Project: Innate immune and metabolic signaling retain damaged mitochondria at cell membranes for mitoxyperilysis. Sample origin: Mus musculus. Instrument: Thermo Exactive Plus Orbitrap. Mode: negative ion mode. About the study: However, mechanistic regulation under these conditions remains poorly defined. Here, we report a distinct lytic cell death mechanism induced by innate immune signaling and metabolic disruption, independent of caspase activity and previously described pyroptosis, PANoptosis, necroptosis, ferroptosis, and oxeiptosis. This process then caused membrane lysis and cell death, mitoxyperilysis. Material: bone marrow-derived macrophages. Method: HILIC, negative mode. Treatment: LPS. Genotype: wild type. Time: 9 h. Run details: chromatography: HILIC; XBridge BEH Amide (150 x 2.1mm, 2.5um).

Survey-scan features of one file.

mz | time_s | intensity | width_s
98.0247 | 892 | 1.4e5 | 12
112.9856 | 892 | 9.7e4 | 9
88.0039 | 892 | 8.3e4 | 28
158.0825 | 892 | 8.2e4 | 16
646.5319 | 897 | 8.9e5 | 16
119.9469 | 897 | 8.6e5 | 14
793.4275 | 897 | 5.1e5 | 14
568.5798 | 897 | 4.1e5 | 18
883.3618 | 897 | 3.3e5 | 7
733.4705 | 897 | 3.0e5 | 14
821.4080 | 897 | 2.7e5 | 14
121.9440 | 897 | 2.5e5 | 11
563.5870 | 897 | 1.7e5 | 11
295.8200 | 897 | 1.3e5 | 11
804.4108 | 897 | 8.9e4 | 14
177.9056 | 897 | 4.8e4 | 9
174.9311 | 899 | 8.8e5 | 14
854.3829 | 899 | 5.1e5 | 16
824.4035 | 899 | 4.9e5 | 16
746.4911 | 899 | 4.2e5 | 16
822.4069 | 899 | 3.7e5 | 14
820.4095 | 899 | 2.1e5 | 11
863.4099 | 899 | 1.6e5 | 11
885.3584 | 899 | 1.4e5 | 9
293.8230 | 899 | 1.4e5 | 9
790.4898 | 899 | 1.3e5 | 14
92.9400 | 899 | 1.1e5 | 14
92.9461 | 899 | 1.0e5 | 14
92.9087 | 899 | 7.6e4 | 11
652.5232 | 901 | 5.0e5 | 14
749.4894 | 901 | 4.8e5 | 16
602.5914 | 901 | 4.8e5 | 16
691.5289 | 901 | 4.6e5 | 16
806.4491 | 901 | 3.8e5 | 16
720.5077 | 901 | 2.7e5 | 14
788.4351 | 901 | 2.6e5 | 16
505.6279 | 901 | 2.3e5 | 14
515.6526 | 901 | 2.2e5 | 14
276.7891 | 901 | 1.8e5 | 18
94.9339 | 901 | 1.2e5 | 16
